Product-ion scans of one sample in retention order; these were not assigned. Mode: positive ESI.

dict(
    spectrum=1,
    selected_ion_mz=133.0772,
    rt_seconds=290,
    moz=[133.076, 116.111, 117.986, 117.048, 118.056, 98.092, 104.051, 131.059, 114.140],
    int=[999, 210, 184, 162, 162, 129, 113, 107, 52]
)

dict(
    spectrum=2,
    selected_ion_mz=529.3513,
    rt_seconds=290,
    moz=[529.345, 243.031, 360.097, 415.268, 127.078, 177.056, 319.933, 131.084, 513.279, 459.385, 509.328, 527.282, 329.237, 432.285],
    int=[999, 575, 530, 495, 460, 451, 451, 442, 424, 407, 407, 407, 398, 389]
)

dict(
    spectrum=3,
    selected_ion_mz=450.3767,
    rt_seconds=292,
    moz=[450.374, 135.005, 127.073, 447.368, 307.191, 404.203, 420.137, 435.278, 448.286, 146.113, 217.056, 309.154, 256.264, 401.463],
    int=[999, 766, 491, 474, 448, 439, 431, 405, 379, 370, 370, 370, 362, 362]
)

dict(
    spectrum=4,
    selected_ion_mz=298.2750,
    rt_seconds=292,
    moz=[280.261, 251.132, 298.279, 167.103, 262.040, 182.061, 251.063, 263.230, 266.241, 254.258, 199.126, 281.262, 257.251, 259.011],
    int=[999, 543, 503, 433, 433, 409, 378, 362, 330, 315, 283, 283, 275, 268]
)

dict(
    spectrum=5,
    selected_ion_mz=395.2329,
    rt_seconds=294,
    moz=[395.236, 379.240, 393.267, 362.188, 379.323, 393.223, 211.035, 335.155, 349.145, 352.117, 352.207, 354.196, 225.047, 227.130],
    int=[999, 734, 662, 601, 530, 520, 500, 500, 489, 489, 489, 489, 459, 459]
)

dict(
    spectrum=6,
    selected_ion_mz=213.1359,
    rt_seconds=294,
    moz=[213.140, 194.109, 113.064, 122.058, 172.105, 174.994, 193.162, 198.114, 132.975],
    int=[999, 331, 325, 325, 318, 299, 299, 261, 204]
)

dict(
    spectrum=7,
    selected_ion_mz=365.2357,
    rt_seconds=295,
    moz=[363.210, 363.652, 325.241, 365.231, 327.264, 349.248, 272.059, 347.209, 215.058, 345.232, 139.070, 362.966, 345.180, 350.077],
    int=[999, 856, 813, 728, 714, 714, 671, 642, 628, 628, 599, 599, 557, 557]
)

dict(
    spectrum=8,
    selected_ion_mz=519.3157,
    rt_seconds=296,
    moz=[301.235, 498.499, 288.888, 440.408, 498.993, 209.094, 319.150, 297.135, 500.274, 97.044, 241.197, 411.251, 517.314, 409.248],
    int=[999, 905, 843, 843, 843, 827, 780, 702, 687, 671, 671, 671, 671, 655]
)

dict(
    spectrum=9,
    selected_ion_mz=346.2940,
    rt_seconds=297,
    moz=[227.201, 346.298, 344.314, 257.118, 288.121, 254.963, 211.136, 159.078, 98.074, 344.274, 148.087, 205.153, 223.087, 268.053],
    int=[999, 828, 455, 398, 354, 335, 322, 297, 291, 285, 259, 259, 228, 228]
)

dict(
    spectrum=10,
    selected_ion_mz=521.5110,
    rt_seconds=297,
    moz=[519.293, 519.330, 289.142, 326.944, 321.119, 373.198, 518.418, 360.158, 495.155, 505.280, 222.081, 269.041, 518.250, 174.029],
    int=[999, 878, 530, 460, 443, 443, 426, 400, 382, 382, 374, 374, 374, 365]
)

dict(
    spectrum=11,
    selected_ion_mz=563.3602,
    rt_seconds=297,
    moz=[563.357, 470.227, 155.094, 486.118, 477.296, 177.056, 489.335, 412.285, 245.139, 472.542, 199.028, 249.109, 221.082, 347.201],
    int=[999, 437, 431, 377, 311, 305, 299, 293, 281, 281, 275, 275, 269, 269]
)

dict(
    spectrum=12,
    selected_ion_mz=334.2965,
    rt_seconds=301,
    moz=[334.293, 316.279, 185.778, 277.138, 332.150, 223.089, 269.077, 149.138, 272.930, 317.290, 253.998, 275.170, 90.048, 263.001],
    int=[999, 492, 203, 131, 128, 121, 121, 118, 118, 118, 115, 115, 112, 112]
)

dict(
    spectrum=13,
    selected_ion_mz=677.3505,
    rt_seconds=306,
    moz=[227.124, 268.999, 441.160, 594.052, 621.356, 341.661, 285.119, 379.114, 513.504, 562.357, 659.379, 225.122, 674.178, 333.181],
    int=[999, 925, 851, 851, 851, 833, 814, 814, 814, 814, 814, 796, 796, 777]
)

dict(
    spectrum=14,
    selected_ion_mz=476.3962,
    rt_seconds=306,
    moz=[473.267, 459.304, 415.276, 235.175, 435.340, 253.155, 476.397, 296.957, 226.878, 295.210, 457.272, 253.050, 394.994, 382.906],
    int=[999, 923, 619, 597, 554, 543, 543, 532, 510, 510, 510, 500, 489, 478]
)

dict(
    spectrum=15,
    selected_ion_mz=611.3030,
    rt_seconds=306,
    moz=[611.304, 609.320, 187.041, 180.080, 111.074, 195.100, 607.505, 580.395, 609.473, 377.299, 477.287, 93.070, 175.091, 254.248],
    int=[999, 251, 179, 148, 131, 131, 131, 128, 126, 123, 123, 120, 120, 120]
)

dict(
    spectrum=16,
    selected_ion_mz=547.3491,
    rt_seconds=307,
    moz=[526.501, 387.303, 545.349, 547.352, 309.133, 189.167, 388.232, 491.323, 509.364, 221.082, 229.147, 279.122, 333.137, 511.311],
    int=[999, 721, 710, 621, 577, 555, 555, 555, 533, 522, 522, 522, 488, 488]
)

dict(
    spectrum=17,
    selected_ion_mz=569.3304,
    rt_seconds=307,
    moz=[87.992, 237.111, 526.469, 334.857, 374.155, 300.148, 375.238, 483.152, 431.946, 474.933, 125.096, 515.368, 567.349, 507.107],
    int=[999, 999, 915, 898, 796, 779, 779, 779, 745, 745, 728, 728, 728, 711]
)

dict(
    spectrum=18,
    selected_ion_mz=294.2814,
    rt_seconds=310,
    moz=[160.131, 294.281, 120.083, 189.052, 161.137, 183.150, 212.010, 195.117, 135.120, 208.102, 225.179, 132.103, 171.224, 96.875],
    int=[999, 966, 666, 634, 623, 623, 591, 580, 548, 537, 526, 505, 483, 473]
)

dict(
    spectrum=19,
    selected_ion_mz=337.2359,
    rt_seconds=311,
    moz=[337.237, 335.222, 335.185, 205.099, 242.101, 167.062, 218.157, 203.154, 222.081, 115.052, 321.305, 245.223, 317.971, 270.277],
    int=[999, 717, 623, 572, 487, 461, 435, 427, 401, 384, 341, 282, 273, 222]
)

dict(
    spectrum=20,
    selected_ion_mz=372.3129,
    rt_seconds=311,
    moz=[253.215, 314.216, 135.123, 254.248, 249.973, 151.145, 105.070, 313.219, 132.884, 113.096, 338.315, 281.062, 343.654, 186.970],
    int=[999, 432, 298, 298, 286, 281, 264, 264, 258, 253, 253, 247, 230, 225]
)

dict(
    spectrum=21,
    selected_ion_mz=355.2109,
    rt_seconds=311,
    moz=[353.223, 355.213, 249.222, 353.307, 254.251, 255.185, 98.977, 165.090, 139.039, 254.150, 293.166, 353.297, 333.697, 217.960],
    int=[999, 705, 535, 518, 490, 482, 410, 410, 384, 384, 375, 375, 366, 357]
)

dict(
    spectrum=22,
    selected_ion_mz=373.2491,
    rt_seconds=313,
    moz=[313.215, 357.139, 248.010, 167.108, 217.009, 371.332, 197.798, 253.218, 370.301, 144.054, 227.127, 314.214, 340.170, 286.068],
    int=[999, 579, 559, 519, 519, 480, 470, 460, 450, 440, 430, 400, 400, 390]
)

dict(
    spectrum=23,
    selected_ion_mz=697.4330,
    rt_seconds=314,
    moz=[509.321, 491.314, 209.054, 630.363, 343.124, 379.208, 527.196, 378.305, 426.212, 133.102, 319.197, 492.334, 301.031, 470.274],
    int=[999, 908, 881, 881, 776, 723, 710, 671, 605, 592, 592, 592, 579, 579]
)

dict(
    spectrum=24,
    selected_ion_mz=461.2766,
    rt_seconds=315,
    moz=[273.165, 263.130, 418.719, 459.278, 317.269, 350.160, 428.240, 367.175, 218.148, 459.726, 231.070, 327.175, 444.274, 195.034],
    int=[999, 567, 540, 540, 459, 459, 450, 414, 405, 405, 396, 396, 396, 387]
)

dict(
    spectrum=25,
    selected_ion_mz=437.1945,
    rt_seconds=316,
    moz=[437.192, 435.255, 131.073, 159.108, 190.074, 351.177, 433.117, 179.069, 123.079, 418.128, 353.766, 241.191, 363.125, 97.061],
    int=[999, 55, 35, 34, 32, 31, 31, 30, 29, 29, 27, 27, 27, 26]
)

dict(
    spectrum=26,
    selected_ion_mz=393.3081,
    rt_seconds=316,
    moz=[393.309, 268.255, 391.210, 362.708, 95.097, 125.096, 149.036, 351.804, 336.685, 241.142, 91.058, 391.285, 167.031, 290.263],
    int=[999, 382, 304, 296, 271, 230, 226, 226, 222, 210, 206, 193, 185, 181]
)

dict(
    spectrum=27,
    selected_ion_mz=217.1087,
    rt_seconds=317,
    moz=[217.105, 177.056, 159.115, 173.151, 212.254, 177.008, 101.995, 182.161, 188.227],
    int=[999, 342, 281, 254, 254, 243, 171, 110, 28]
)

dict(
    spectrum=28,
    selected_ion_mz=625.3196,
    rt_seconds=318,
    moz=[625.320, 318.297, 359.218, 310.241, 193.064, 622.071, 235.053, 290.033, 426.434, 478.692, 239.768, 133.081, 309.746, 519.288],
    int=[999, 130, 100, 99, 92, 89, 82, 79, 76, 76, 74, 73, 73, 73]
)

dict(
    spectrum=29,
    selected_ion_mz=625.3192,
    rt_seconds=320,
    moz=[625.313, 467.155, 369.914, 451.278, 623.330, 527.182, 201.018, 389.743, 461.135, 521.958, 599.317, 527.245, 512.301, 151.044],
    int=[999, 335, 324, 319, 288, 283, 278, 278, 278, 278, 278, 273, 258, 247]
)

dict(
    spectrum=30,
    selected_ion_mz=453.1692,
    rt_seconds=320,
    moz=[453.174, 162.109, 136.033, 357.120, 434.240, 209.120, 210.960, 393.152, 402.165, 413.275, 141.948, 245.191, 441.302, 181.184],
    int=[999, 312, 286, 286, 255, 245, 245, 245, 245, 245, 234, 234, 234, 219]
)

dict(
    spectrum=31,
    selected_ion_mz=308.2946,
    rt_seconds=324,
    moz=[308.291, 175.107, 191.105, 171.052, 237.154, 228.100, 265.129, 279.282, 278.280, 292.118, 306.215, 177.170, 107.083, 152.108],
    int=[999, 582, 571, 560, 549, 494, 483, 461, 450, 439, 417, 395, 384, 384]
)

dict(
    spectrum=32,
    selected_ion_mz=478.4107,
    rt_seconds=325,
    moz=[478.410, 284.290, 462.329, 443.307, 199.138, 262.214, 395.251, 246.843, 420.749, 433.159, 135.003, 399.162, 229.078, 384.200],
    int=[999, 118, 109, 99, 85, 81, 79, 73, 69, 66, 64, 64, 63, 63]
)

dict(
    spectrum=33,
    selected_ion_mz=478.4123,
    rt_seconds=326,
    moz=[478.408, 304.718, 476.213, 475.231, 286.306, 289.179, 131.002, 401.650, 363.170, 366.298, 459.308, 365.168, 107.083, 461.328],
    int=[999, 210, 176, 173, 158, 152, 145, 145, 142, 142, 142, 136, 133, 133]
)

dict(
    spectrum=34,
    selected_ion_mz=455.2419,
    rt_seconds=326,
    moz=[455.239, 223.144, 321.112, 231.164, 165.087, 211.075, 400.064, 420.230, 143.105, 297.152, 268.265, 303.082, 345.232, 180.785],
    int=[999, 260, 222, 218, 205, 192, 192, 188, 184, 184, 175, 175, 171, 166]
)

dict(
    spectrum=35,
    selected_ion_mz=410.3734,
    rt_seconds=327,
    moz=[410.374, 376.317, 315.213, 348.326, 283.141, 393.348, 185.027, 219.134, 352.995, 135.077, 119.084, 330.328, 351.337, 282.708],
    int=[999, 270, 181, 181, 175, 171, 168, 158, 158, 155, 152, 148, 148, 142]
)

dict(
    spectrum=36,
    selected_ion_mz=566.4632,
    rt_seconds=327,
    moz=[566.462, 563.343, 564.340, 441.444, 200.167, 213.151, 447.284, 513.924, 541.284, 224.114, 538.325, 297.135, 478.288, 524.011],
    int=[999, 271, 261, 201, 191, 174, 174, 171, 171, 168, 168, 164, 164, 164]
)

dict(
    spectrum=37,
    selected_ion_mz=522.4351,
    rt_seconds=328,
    moz=[522.438, 519.315, 161.044, 509.998, 519.248, 242.141, 465.153, 309.158, 515.215, 208.910, 251.126, 362.803, 209.851, 367.205],
    int=[999, 673, 400, 373, 353, 340, 340, 333, 333, 326, 326, 326, 320, 306]
)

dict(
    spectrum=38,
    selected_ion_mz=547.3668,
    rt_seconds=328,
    moz=[526.512, 545.309, 387.229, 508.987, 295.170, 257.943, 527.707, 211.154, 239.131, 518.831, 153.089, 525.287, 545.346, 118.096],
    int=[999, 711, 700, 700, 628, 546, 515, 505, 505, 505, 494, 494, 484, 463]
)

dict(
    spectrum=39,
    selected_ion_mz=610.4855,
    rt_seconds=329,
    moz=[610.493, 608.359, 309.092, 132.973, 209.048, 607.332, 574.361, 347.150, 336.900, 145.045, 435.008, 309.172, 358.012, 541.294],
    int=[999, 689, 411, 354, 354, 348, 341, 310, 303, 297, 297, 285, 285, 285]
)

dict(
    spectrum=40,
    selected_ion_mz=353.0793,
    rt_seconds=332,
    moz=[351.204, 351.166, 353.076, 278.100, 160.136, 205.116, 281.108, 265.077, 291.285, 311.117, 171.114, 307.219, 313.287, 151.003],
    int=[999, 858, 836, 640, 608, 565, 565, 543, 521, 521, 467, 467, 467, 445]
)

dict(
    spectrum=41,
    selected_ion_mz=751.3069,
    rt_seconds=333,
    moz=[438.195, 437.188, 337.103, 206.006, 749.425, 145.102, 157.106, 100.031, 562.353, 339.249, 433.225, 596.281, 203.109, 467.310],
    int=[999, 687, 595, 460, 411, 390, 390, 383, 361, 333, 305, 305, 298, 298]
)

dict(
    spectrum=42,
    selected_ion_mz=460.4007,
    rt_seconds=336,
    moz=[460.397, 423.738, 211.139, 139.000, 382.182, 344.053, 219.069, 457.370, 147.116, 337.145, 357.128, 311.116, 353.212, 381.175],
    int=[999, 246, 242, 238, 229, 224, 216, 211, 202, 202, 202, 198, 198, 198]
)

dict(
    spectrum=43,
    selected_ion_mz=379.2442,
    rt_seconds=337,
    moz=[379.242, 377.236, 226.111, 319.173, 377.145, 311.124, 361.284, 224.102, 181.088, 123.043, 203.194, 211.061, 336.243, 291.190],
    int=[999, 360, 270, 270, 256, 237, 237, 232, 223, 213, 213, 213, 194, 189]
)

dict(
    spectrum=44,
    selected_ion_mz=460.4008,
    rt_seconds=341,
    moz=[460.396, 154.068, 416.722, 310.305, 125.063, 154.088, 369.077, 337.127, 336.170, 457.297, 411.159, 404.075, 250.083, 362.170],
    int=[999, 253, 243, 232, 210, 178, 178, 171, 164, 164, 161, 157, 150, 146]
)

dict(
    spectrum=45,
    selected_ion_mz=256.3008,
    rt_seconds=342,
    moz=[256.300, 178.880, 211.970, 231.927, 105.134, 174.069, 219.921, 217.203, 241.931, 135.116, 118.920, 167.064, 254.223, 108.115],
    int=[999, 151, 140, 140, 134, 126, 126, 123, 123, 115, 104, 95, 95, 90]
)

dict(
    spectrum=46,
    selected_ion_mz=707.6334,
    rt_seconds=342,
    moz=[365.312, 366.319, 627.867, 184.075, 181.117, 705.412, 177.064, 292.216, 367.311, 227.121, 179.106, 203.140, 461.298, 696.953],
    int=[999, 522, 405, 355, 328, 328, 289, 289, 289, 272, 266, 261, 261, 261]
)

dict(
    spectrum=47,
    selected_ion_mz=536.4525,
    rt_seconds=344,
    moz=[536.459, 533.387, 253.174, 304.185, 530.729, 534.854, 455.287, 319.655, 272.914, 233.165, 277.178, 530.651, 419.236, 298.304],
    int=[999, 723, 532, 391, 359, 359, 352, 333, 327, 307, 301, 301, 295, 288]
)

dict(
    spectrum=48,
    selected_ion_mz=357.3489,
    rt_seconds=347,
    moz=[357.346, 282.278, 299.273, 283.283, 264.009, 183.973, 133.985, 251.233, 218.166, 321.098, 337.156, 355.303, 125.098, 293.207],
    int=[999, 173, 167, 149, 146, 141, 138, 138, 132, 129, 117, 117, 114, 111]
)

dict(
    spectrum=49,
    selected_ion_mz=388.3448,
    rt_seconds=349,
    moz=[388.344, 269.244, 386.362, 386.329, 207.105, 119.082, 346.212, 370.255, 109.107, 229.087, 345.199, 177.088, 143.019, 181.123],
    int=[999, 348, 297, 209, 189, 172, 152, 152, 149, 145, 142, 138, 135, 135]
)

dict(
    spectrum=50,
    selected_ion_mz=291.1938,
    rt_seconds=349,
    moz=[160.133, 291.191, 158.118, 161.135, 140.112, 102.093, 231.209, 289.180, 288.297, 105.071, 215.143, 146.120, 289.207, 250.190],
    int=[999, 500, 491, 418, 401, 393, 385, 377, 369, 360, 336, 319, 311, 303]
)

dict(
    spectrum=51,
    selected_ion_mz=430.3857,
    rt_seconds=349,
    moz=[430.390, 420.765, 320.922, 332.092, 368.129, 293.173, 383.198, 387.327, 208.957, 244.165, 387.194, 427.705, 346.068, 118.062],
    int=[999, 567, 447, 403, 403, 388, 380, 380, 373, 365, 358, 358, 350, 343]
)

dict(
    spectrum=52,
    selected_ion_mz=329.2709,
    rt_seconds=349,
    moz=[329.268, 203.171, 310.324, 326.332, 327.168, 264.964, 314.186, 149.131, 211.898, 327.200, 255.230, 233.159, 173.093, 268.980],
    int=[999, 300, 281, 281, 269, 250, 250, 244, 244, 237, 225, 219, 212, 206]
)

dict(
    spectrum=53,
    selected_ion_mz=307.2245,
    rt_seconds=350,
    moz=[307.224, 305.167, 305.311, 229.120, 211.102, 256.153, 115.978, 271.197, 303.959, 217.141, 289.230, 99.085, 143.019, 290.199],
    int=[999, 450, 450, 326, 290, 269, 259, 248, 248, 233, 233, 228, 217, 212]
)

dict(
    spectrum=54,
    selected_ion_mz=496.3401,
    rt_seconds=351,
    moz=[496.335, 184.074, 285.183, 493.269, 333.195, 345.176, 410.186, 186.079, 309.046, 335.178, 155.913, 269.104, 351.166, 361.205],
    int=[999, 789, 512, 479, 437, 420, 411, 403, 395, 395, 386, 386, 386, 386]
)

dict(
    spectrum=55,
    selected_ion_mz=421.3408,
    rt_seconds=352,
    moz=[421.338, 226.174, 418.413, 378.704, 363.326, 281.168, 364.871, 374.868, 419.203, 419.403, 221.133, 237.095, 356.057, 382.719],
    int=[999, 146, 110, 108, 105, 103, 97, 97, 92, 92, 90, 90, 90, 90]
)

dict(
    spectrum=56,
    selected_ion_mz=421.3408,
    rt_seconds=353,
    moz=[421.341, 419.391, 418.389, 419.275, 296.296, 200.119, 350.357, 235.175, 419.310, 337.054, 359.147, 194.115, 418.824, 419.146],
    int=[999, 668, 508, 462, 428, 354, 325, 263, 263, 245, 240, 234, 234, 234]
)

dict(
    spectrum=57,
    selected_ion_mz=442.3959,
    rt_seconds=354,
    moz=[440.370, 336.324, 135.028, 310.195, 172.102, 350.003, 325.155, 439.240, 115.028, 440.203, 173.098, 322.902, 233.074, 340.141],
    int=[999, 425, 360, 310, 265, 265, 255, 250, 245, 245, 240, 240, 235, 230]
)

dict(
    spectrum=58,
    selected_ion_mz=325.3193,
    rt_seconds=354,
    moz=[325.320, 281.297, 97.077, 262.272, 127.087, 183.150, 323.208, 256.153, 285.274, 99.084, 141.105, 265.204, 308.239, 313.012],
    int=[999, 351, 130, 117, 105, 105, 98, 96, 92, 90, 88, 84, 84, 82]
)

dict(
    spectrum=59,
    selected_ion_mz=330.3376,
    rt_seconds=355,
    moz=[330.335, 253.161, 328.367, 313.189, 95.091, 237.224, 289.151, 300.124, 212.150, 225.074, 227.151, 204.142, 225.113, 311.180],
    int=[999, 193, 183, 173, 169, 163, 163, 163, 152, 146, 142, 129, 129, 125]
)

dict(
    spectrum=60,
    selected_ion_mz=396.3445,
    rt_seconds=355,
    moz=[396.344, 296.299, 365.161, 307.073, 249.153, 253.142, 105.071, 352.117, 237.111, 333.167, 165.095, 281.705, 323.764, 265.103],
    int=[999, 347, 253, 216, 200, 188, 184, 184, 175, 175, 167, 163, 163, 147]
)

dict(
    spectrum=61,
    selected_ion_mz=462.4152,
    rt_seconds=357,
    moz=[462.415, 132.103, 356.358, 268.301, 151.121, 351.188, 375.423, 405.689, 459.263, 442.189, 146.114, 251.123, 142.007, 457.497],
    int=[999, 64, 59, 41, 32, 31, 30, 29, 29, 28, 28, 28, 27, 27]
)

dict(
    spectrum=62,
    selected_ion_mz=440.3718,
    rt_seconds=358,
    moz=[440.372, 352.132, 269.221, 337.134, 282.140, 357.158, 391.935, 203.109, 416.181, 253.142, 341.971, 256.026, 438.289, 218.125],
    int=[999, 337, 250, 228, 223, 223, 219, 202, 202, 180, 180, 175, 162, 158]
)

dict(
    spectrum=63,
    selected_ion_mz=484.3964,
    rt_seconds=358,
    moz=[484.394, 222.971, 461.191, 351.126, 227.974, 468.278, 279.233, 387.142, 140.074, 287.952, 236.887, 443.185, 167.103, 339.253],
    int=[999, 275, 275, 235, 217, 209, 191, 191, 187, 187, 180, 180, 173, 165]
)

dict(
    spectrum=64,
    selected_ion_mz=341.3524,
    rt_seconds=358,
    moz=[341.353, 279.196, 146.966, 135.005, 282.290, 163.073, 296.299, 152.118, 339.245, 275.197, 339.165, 339.202, 324.316, 293.920],
    int=[999, 279, 222, 210, 194, 190, 190, 186, 174, 166, 166, 158, 142, 138]
)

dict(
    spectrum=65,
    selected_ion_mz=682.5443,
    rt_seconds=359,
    moz=[682.549, 355.152, 679.360, 362.200, 661.128, 576.604, 204.091, 281.138, 371.167, 403.227, 460.029, 356.349, 373.667, 357.166],
    int=[999, 585, 451, 347, 347, 317, 311, 305, 299, 299, 299, 286, 274, 268]
)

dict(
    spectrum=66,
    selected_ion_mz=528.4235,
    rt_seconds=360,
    moz=[528.419, 503.922, 324.767, 119.017, 423.349, 476.305, 337.123, 454.119, 350.189, 367.121, 435.161, 512.283, 233.807, 374.182],
    int=[999, 128, 116, 110, 99, 99, 97, 97, 95, 89, 89, 87, 85, 85]
)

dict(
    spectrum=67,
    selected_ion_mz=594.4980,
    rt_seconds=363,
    moz=[478.349, 499.287, 411.219, 299.211, 362.250, 268.305, 277.135, 520.269, 235.096, 379.324, 591.257, 297.015, 498.789, 592.462],
    int=[999, 885, 770, 742, 742, 727, 727, 727, 699, 699, 699, 685, 685, 670]
)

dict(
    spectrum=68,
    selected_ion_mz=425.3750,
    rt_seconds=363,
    moz=[322.309, 425.371, 323.308, 154.172, 123.085, 151.115, 250.134, 315.001, 365.141, 423.332, 315.054, 389.272, 175.139, 231.034],
    int=[999, 867, 248, 221, 209, 201, 201, 194, 194, 190, 182, 182, 174, 170]
)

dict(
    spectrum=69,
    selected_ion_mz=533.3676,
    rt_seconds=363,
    moz=[189.113, 412.305, 443.181, 265.110, 476.857, 507.498, 124.081, 531.352, 408.167, 164.127, 492.586, 245.139, 245.232, 441.179],
    int=[999, 999, 953, 923, 923, 876, 861, 861, 845, 768, 768, 753, 753, 753]
)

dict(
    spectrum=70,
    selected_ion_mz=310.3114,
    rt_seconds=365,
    moz=[310.313, 129.071, 135.044, 239.039, 269.117, 171.104, 178.159, 155.147, 164.028, 280.301, 150.126, 249.187, 136.052, 179.146],
    int=[999, 257, 228, 223, 218, 213, 213, 209, 199, 199, 194, 189, 184, 184]
)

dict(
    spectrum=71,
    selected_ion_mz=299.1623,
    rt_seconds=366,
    moz=[299.165, 191.179, 115.000, 108.041, 265.936, 260.255, 156.065, 222.104, 283.232, 282.277, 297.300, 209.185, 275.266, 177.867],
    int=[999, 569, 430, 423, 408, 401, 387, 387, 379, 343, 335, 328, 328, 321]
)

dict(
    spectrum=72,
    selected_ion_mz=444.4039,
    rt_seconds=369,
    moz=[444.405, 338.346, 339.359, 102.091, 382.365, 320.674, 167.992, 294.307, 425.350, 328.075, 234.964, 423.341, 442.679, 427.365],
    int=[999, 104, 45, 34, 31, 27, 27, 26, 26, 25, 24, 24, 24, 24]
)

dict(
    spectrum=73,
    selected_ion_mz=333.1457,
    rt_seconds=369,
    moz=[333.151, 313.199, 269.188, 294.251, 125.025, 314.715, 298.138, 331.188, 271.190, 331.338, 118.946, 331.045, 224.982, 177.085],
    int=[999, 243, 194, 182, 178, 178, 166, 154, 150, 150, 142, 142, 133, 109]
)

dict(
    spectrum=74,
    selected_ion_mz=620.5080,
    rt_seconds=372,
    moz=[620.509, 323.219, 515.446, 514.452, 404.207, 503.787, 243.083, 529.276, 190.151, 419.166, 220.151, 294.308, 431.689, 426.392],
    int=[999, 193, 109, 101, 71, 67, 65, 65, 63, 62, 60, 60, 60, 59]
)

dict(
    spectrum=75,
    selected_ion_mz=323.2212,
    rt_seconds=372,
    moz=[323.222, 261.078, 167.103, 198.795, 229.988, 188.131, 321.294, 284.924, 321.173, 321.240, 236.024, 263.250, 228.163, 280.114],
    int=[999, 123, 120, 120, 120, 118, 118, 115, 115, 115, 110, 110, 105, 102]
)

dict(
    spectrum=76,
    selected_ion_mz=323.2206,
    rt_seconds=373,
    moz=[323.218, 321.233, 301.190, 294.332, 243.204, 216.119, 251.760, 168.211, 275.203, 193.154, 191.181, 157.016, 285.274, 321.127],
    int=[999, 285, 275, 261, 238, 233, 219, 205, 205, 196, 168, 159, 154, 154]
)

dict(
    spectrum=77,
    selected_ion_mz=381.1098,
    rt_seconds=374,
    moz=[381.108, 323.216, 379.247, 317.244, 345.243, 239.122, 289.179, 283.157, 293.186, 183.051, 109.103, 371.205, 359.218, 298.248],
    int=[999, 459, 377, 370, 326, 303, 296, 281, 281, 274, 259, 252, 244, 215]
)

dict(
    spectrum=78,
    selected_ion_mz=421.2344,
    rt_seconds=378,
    moz=[421.234, 341.268, 391.171, 266.108, 393.350, 402.768, 385.207, 417.701, 343.160, 254.160, 257.246, 103.933, 293.180, 418.390],
    int=[999, 866, 422, 377, 363, 363, 355, 355, 348, 340, 340, 333, 333, 333]
)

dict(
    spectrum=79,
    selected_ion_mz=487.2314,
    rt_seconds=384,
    moz=[487.229, 485.319, 246.865, 384.163, 383.151, 443.201, 265.016, 147.123, 443.162, 204.142, 240.997, 199.121, 245.154, 283.284],
    int=[999, 326, 263, 244, 210, 204, 175, 163, 150, 147, 147, 144, 144, 144]
)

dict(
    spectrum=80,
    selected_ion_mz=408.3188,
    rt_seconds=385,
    moz=[408.322, 133.082, 134.121, 239.147, 406.174, 211.087, 289.138, 303.200, 312.178, 132.989, 157.121, 169.041, 243.235, 112.041],
    int=[999, 723, 551, 539, 517, 505, 505, 505, 505, 471, 471, 471, 471, 448]
)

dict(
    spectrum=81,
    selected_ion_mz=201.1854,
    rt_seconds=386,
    moz=[201.183, 128.983, 170.095, 97.989, 119.084, 138.974, 121.102, 162.109, 96.938],
    int=[999, 291, 269, 202, 184, 184, 179, 179, 76]
)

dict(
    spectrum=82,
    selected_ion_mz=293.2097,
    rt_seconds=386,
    moz=[160.134, 161.135, 293.211, 148.128, 128.107, 145.100, 181.109, 233.016, 174.000, 273.213, 138.894, 125.921, 217.153, 202.185],
    int=[999, 663, 442, 357, 314, 293, 278, 278, 271, 250, 221, 214, 143, 121]
)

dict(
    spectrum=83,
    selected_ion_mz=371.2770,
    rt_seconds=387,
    moz=[371.281, 283.265, 284.260, 311.321, 369.360, 369.347, 147.930, 301.152, 331.150, 310.319, 335.233, 255.227, 243.080, 365.750],
    int=[999, 827, 479, 372, 335, 279, 260, 237, 228, 223, 223, 214, 209, 204]
)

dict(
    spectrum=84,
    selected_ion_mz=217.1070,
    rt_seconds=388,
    moz=[217.105, 123.026, 144.997, 193.096, 215.067, 174.092, 174.994, 193.005, 176.043],
    int=[999, 217, 195, 191, 169, 162, 140, 132, 129]
)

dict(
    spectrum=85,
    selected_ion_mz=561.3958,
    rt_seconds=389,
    moz=[561.400, 227.133, 416.225, 559.659, 235.789, 450.248, 397.215, 199.118, 509.225, 271.125, 188.112, 539.998, 500.328, 558.462],
    int=[999, 311, 199, 194, 158, 148, 145, 135, 135, 133, 130, 130, 127, 125]
)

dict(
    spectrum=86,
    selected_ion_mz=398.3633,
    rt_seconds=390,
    moz=[398.363, 309.283, 133.064, 337.235, 307.174, 310.283, 396.780, 310.306, 144.886, 174.121, 336.327, 177.117, 209.054, 237.056],
    int=[999, 155, 93, 89, 67, 64, 61, 60, 59, 59, 59, 58, 58, 57]
)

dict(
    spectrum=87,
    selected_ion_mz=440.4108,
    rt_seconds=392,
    moz=[440.409, 371.163, 359.245, 438.289, 283.262, 118.073, 215.829, 250.083, 284.273, 255.173, 324.129, 397.166, 210.998, 349.181],
    int=[999, 195, 106, 106, 104, 102, 102, 102, 102, 100, 100, 100, 89, 87]
)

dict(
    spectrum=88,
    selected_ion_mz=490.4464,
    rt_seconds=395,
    moz=[490.447, 340.353, 399.201, 488.426, 393.240, 211.024, 370.427, 241.989, 402.013, 322.340, 277.002, 471.207, 133.083, 147.974],
    int=[999, 116, 104, 81, 66, 65, 52, 49, 49, 48, 47, 47, 46, 46]
)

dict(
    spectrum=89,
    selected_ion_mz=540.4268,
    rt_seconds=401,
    moz=[540.424, 283.265, 102.075, 480.462, 131.091, 313.660, 352.259, 538.340, 185.138, 144.052, 365.156, 317.208, 482.186, 481.177],
    int=[999, 390, 288, 252, 244, 240, 240, 240, 235, 227, 227, 215, 207, 199]
)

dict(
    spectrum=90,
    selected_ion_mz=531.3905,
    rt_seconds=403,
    moz=[531.383, 254.144, 144.078, 293.255, 188.112, 307.219, 498.558, 369.195, 472.500, 308.214, 395.318, 469.230, 244.071, 303.193],
    int=[999, 237, 134, 127, 122, 120, 120, 110, 110, 108, 106, 106, 101, 101]
)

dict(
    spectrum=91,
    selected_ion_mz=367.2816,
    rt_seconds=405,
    moz=[367.281, 365.140, 365.195, 221.074, 273.032, 328.158, 365.313, 121.097, 336.268, 365.275, 329.125, 345.202, 193.088, 341.706],
    int=[999, 389, 335, 290, 231, 231, 231, 226, 226, 226, 217, 212, 202, 202]
)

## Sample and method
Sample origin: Homo sapiens
MS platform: maXis
Study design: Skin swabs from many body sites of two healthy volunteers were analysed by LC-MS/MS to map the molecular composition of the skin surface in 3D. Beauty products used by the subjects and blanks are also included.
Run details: clinical group: healthy; method: electrospray ionization (positive), C18 reverse phase, maXis Impact; material: skin swab; extract: ethanol-water (1:1)
Data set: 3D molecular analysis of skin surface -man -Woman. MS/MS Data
